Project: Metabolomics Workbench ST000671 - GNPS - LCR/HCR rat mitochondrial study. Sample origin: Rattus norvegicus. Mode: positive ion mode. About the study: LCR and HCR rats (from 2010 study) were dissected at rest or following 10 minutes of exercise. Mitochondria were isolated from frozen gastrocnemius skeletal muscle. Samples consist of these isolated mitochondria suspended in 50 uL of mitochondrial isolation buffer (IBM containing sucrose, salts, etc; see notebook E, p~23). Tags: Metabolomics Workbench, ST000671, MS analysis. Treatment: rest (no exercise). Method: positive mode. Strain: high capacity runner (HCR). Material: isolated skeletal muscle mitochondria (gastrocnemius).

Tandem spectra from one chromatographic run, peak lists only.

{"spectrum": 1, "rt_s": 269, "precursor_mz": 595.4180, "m_z": [595.418,256.962,159.079,272.164,175.020], "i": [1000,99,82,18,7]}

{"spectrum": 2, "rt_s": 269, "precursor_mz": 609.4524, "m_z": [600.937,536.359,592.428,133.085,480.304,600.957,549.238,549.252,549.276,544.879,451.373,360.340,353.221,271.936,57.074,121.062,184.073,165.090,237.093,213.089,271.946,177.109,57.068,377.127,89.066,356.216,333.281], "i": [1000,494,316,176,138,133,127,118,118,107,107,95,94,83,69,69,68,64,39,37,34,33,28,24,24,24,23]}

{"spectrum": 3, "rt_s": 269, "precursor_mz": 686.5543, "m_z": [686.553,515.357,669.535,403.227,209.117,133.086,557.384,557.404,529.369,645.296,319.263,348.985,233.185,277.224,626.323,431.388,177.111,184.076,624.283,475.412,463.271,165.089,121.065,291.234], "i": [1000,115,105,65,31,28,25,24,23,23,18,17,17,16,15,15,12,11,10,9,9,8,5,5]}

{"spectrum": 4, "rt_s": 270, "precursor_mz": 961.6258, "m_z": [961.627,622.300,623.320,623.299,624.317,622.335,766.496,623.342,621.329,567.244], "i": [1000,169,108,105,95,51,45,20,10,10]}

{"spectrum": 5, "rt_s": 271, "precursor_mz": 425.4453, "m_z": [88.112,425.439,88.078,89.059,184.103], "i": [1000,656,375,216,35]}

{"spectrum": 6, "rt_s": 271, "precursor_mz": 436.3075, "m_z": [376.295,374.272,391.287,149.025,419.151,391.271], "i": [1000,314,161,132,111,71]}

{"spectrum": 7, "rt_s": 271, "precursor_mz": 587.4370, "m_z": [587.436,578.925,579.429,570.407,522.877,57.075], "i": [1000,341,85,85,41,40]}

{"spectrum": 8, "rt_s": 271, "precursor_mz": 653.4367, "m_z": [653.439,447.165,391.098,189.027,417.166,447.153,417.148,361.101,369.181,353.199], "i": [1000,260,158,103,82,63,61,57,38,19]}

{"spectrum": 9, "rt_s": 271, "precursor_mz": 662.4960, "m_z": [662.499,533.348,645.467,421.225,245.194,233.195,165.088,121.063,333.245,177.092,239.138,289.205,221.112,57.074,133.086,261.184,241.144,227.124,195.104,645.517,277.213,139.075,133.066,131.075,121.105], "i": [1000,254,238,123,39,35,33,28,28,25,16,13,11,10,9,8,8,8,7,6,6,6,6,6,6]}

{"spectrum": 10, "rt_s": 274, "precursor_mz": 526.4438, "m_z": [526.438,285.169,100.113,173.096], "i": [1000,141,99,39]}

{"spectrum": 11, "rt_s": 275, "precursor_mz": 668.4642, "m_z": [668.464,623.316,627.315,147.082,277.216,177.108,627.296,165.092,57.073], "i": [1000,181,47,29,16,13,12,8,6]}

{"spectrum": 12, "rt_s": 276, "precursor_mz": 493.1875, "m_z": [493.184,223.050,102.128,241.060,279.111], "i": [1000,340,156,106,57]}

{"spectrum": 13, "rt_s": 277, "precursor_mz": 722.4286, "m_z": [722.426,102.128,621.307,100.113,720.105,101.110,623.319,705.426,622.312,433.152,509.195,279.106,511.190,277.211], "i": [1000,181,106,18,12,11,11,8,7,7,6,5,5,5]}

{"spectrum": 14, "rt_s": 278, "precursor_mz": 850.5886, "m_z": [850.593,573.480,832.592,417.164,790.296,832.573,787.506,552.202,230.239,184.073,220.174,175.121,305.251,573.462,507.371,163.111,230.151,832.548,87.048,133.088,87.042], "i": [1000,113,111,103,39,39,34,33,32,28,26,18,18,17,16,13,11,10,10,8,7]}

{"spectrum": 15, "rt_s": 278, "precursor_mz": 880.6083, "m_z": [880.609,695.498,863.587,184.073,277.206,259.119,820.438,233.186,570.246,385.261], "i": [1000,134,20,19,13,12,10,9,8,7]}

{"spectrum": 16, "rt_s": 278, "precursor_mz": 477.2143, "m_z": [417.158,335.176,361.097,279.113,305.036,271.206,223.052,215.143,243.172,205.041,213.161,241.064,477.221,287.022,193.038,228.992,281.129,147.112], "i": [1000,533,346,345,182,155,141,98,71,44,33,32,30,29,29,26,23,21]}

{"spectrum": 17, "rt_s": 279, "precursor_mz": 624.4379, "m_z": [624.437,512.193,568.255,511.191,567.253,336.177,510.189,455.127,456.131,399.075,280.115,224.057,277.220,454.122,335.176,337.184,121.067,435.162,531.830,282.113,281.124,272.211,273.209,57.075,338.189,271.211,622.471,209.115], "i": [1000,207,205,135,86,58,53,47,47,42,38,36,35,33,31,27,23,23,22,21,21,21,20,19,19,18,18,17]}

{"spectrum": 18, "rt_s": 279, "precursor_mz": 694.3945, "m_z": [694.397,621.307,579.533,509.189,74.098,565.251,223.046,453.113,335.167], "i": [1000,846,260,151,86,75,35,24,21]}

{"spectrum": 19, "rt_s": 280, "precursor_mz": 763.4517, "m_z": [143.153,763.453,703.302,143.119,703.331,643.275,621.485], "i": [1000,841,302,75,72,29,29]}

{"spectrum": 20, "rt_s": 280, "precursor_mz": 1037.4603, "m_z": [621.302,1037.460,417.157,565.250,453.123,509.176,335.185,565.221,509.200], "i": [1000,942,431,144,72,61,55,48,46]}

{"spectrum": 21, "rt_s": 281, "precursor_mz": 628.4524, "m_z": [628.454,593.417,481.289,273.184,405.255,369.163,611.443,227.127,263.104,293.136,611.488,161.062,119.051,487.351,369.175,245.185,165.096,249.116,57.071,159.083], "i": [1000,202,79,74,68,55,35,25,25,23,21,21,19,15,14,11,9,8,8,8]}

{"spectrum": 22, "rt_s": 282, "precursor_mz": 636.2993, "m_z": [621.317,509.178,565.260,509.201,453.112,565.237,534.990,522.942,100.113], "i": [1000,199,105,99,94,70,68,34,29]}

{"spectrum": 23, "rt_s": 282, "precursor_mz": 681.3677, "m_z": [621.307,509.183,565.245,453.120,335.175,279.113,681.370,223.050,271.205], "i": [1000,340,267,98,71,55,47,46,42]}

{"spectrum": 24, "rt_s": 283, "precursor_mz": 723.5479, "m_z": [622.311,102.128,723.547,621.308,103.131,510.186,566.247,509.184,100.113,565.241], "i": [1000,748,311,175,141,62,49,36,22,22]}

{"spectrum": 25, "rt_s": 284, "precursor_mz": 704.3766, "m_z": [644.296,643.284,373.100,84.081,356.069,355.076,447.097,643.298,621.342,447.120], "i": [1000,156,86,47,37,37,31,31,25,21]}

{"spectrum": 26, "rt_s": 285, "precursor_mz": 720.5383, "m_z": [720.539,100.113,621.308,277.214,83.086,509.186,233.189,565.246,718.120,591.391,479.259,165.089,321.242], "i": [1000,754,676,98,67,47,41,34,33,30,29,24,24]}

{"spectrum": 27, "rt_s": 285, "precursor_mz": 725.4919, "m_z": [725.492,643.292,624.313,684.229,623.305,102.129,512.185,621.298,103.132], "i": [1000,329,57,30,28,27,19,15,14]}

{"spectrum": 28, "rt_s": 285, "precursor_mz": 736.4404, "m_z": [736.451,116.143,623.311,135.078,621.332,577.380,161.087,547.472,116.105,509.196,279.119,115.089], "i": [1000,554,101,59,54,52,48,38,29,24,18,12]}

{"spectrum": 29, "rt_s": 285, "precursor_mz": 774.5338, "m_z": [184.073,633.514,643.307,756.543,643.272,756.567,154.097], "i": [1000,984,694,430,198,108,49]}

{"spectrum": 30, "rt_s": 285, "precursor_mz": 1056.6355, "m_z": [621.308,638.330,565.245,509.186,419.319], "i": [1000,270,103,62,21]}
